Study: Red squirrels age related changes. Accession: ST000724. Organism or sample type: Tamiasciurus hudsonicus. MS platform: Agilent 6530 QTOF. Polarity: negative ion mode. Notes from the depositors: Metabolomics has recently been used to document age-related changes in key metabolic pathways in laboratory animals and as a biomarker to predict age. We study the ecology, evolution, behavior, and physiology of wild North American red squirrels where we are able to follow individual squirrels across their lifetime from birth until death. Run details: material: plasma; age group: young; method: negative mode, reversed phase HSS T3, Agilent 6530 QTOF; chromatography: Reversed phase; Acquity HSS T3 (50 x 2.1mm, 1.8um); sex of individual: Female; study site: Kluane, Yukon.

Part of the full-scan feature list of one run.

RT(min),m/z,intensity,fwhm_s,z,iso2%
1.23,166.014,1.8e3,5,-,-
1.23,130.050,1.2e4,8,-,-
1.23,280.062,6.7e3,3,-,-
1.23,240.043,5.3e3,6,-,-
1.23,331.091,3.5e3,6,-,-
1.23,174.012,2.3e3,10,-,-
1.24,133.050,6.9e3,8,1,-
1.24,288.119,5.7e3,5,-,-
1.24,248.987,2.3e3,4,-,-
1.24,302.051,1.9e3,4,-,-
1.25,248.053,7.8e3,10,-,-
1.25,310.102,2.3e3,5,-,-
1.26,165.038,2.2e3,19,-,-
1.26,71.014,1.9e3,6,-,-
1.27,292.080,2.5e3,18,-,-
1.27,231.097,2.1e3,4,-,-
1.27,163.058,2.0e3,8,-,-
1.28,174.077,2.5e3,6,-,-
1.28,193.019,1.9e3,8,-,-
1.28,180.184,1.9e3,5,-,-
1.28,208.984,4.3e3,3,-,-
1.28,155.014,2.3e3,6,-,-
1.28,270.972,1.9e3,4,-,-
1.28,218.046,1.8e3,3,-,-
1.29,159.029,6.0e3,6,-,-
1.30,324.072,1.1e4,7,-,-
1.30,160.061,5.8e3,5,-,-
1.30,277.054,2.8e3,4,-,-
1.30,111.015,2.6e3,6,-,-
1.30,125.021,2.5e3,8,-,-
1.30,395.093,2.4e3,5,-,-
1.31,283.103,1.0e4,5,-,-
1.31,183.063,4.9e3,3,1,-
1.31,139.015,4.2e3,5,-,-
1.31,162.999,2.8e3,7,-,-
1.31,203.054,2.0e3,7,-,-
1.32,284.109,3.8e3,4,-,-
1.32,239.024,2.6e3,6,-,-
1.32,295.984,1.9e3,9,-,-
1.33,238.025,1.2e4,7,-,-
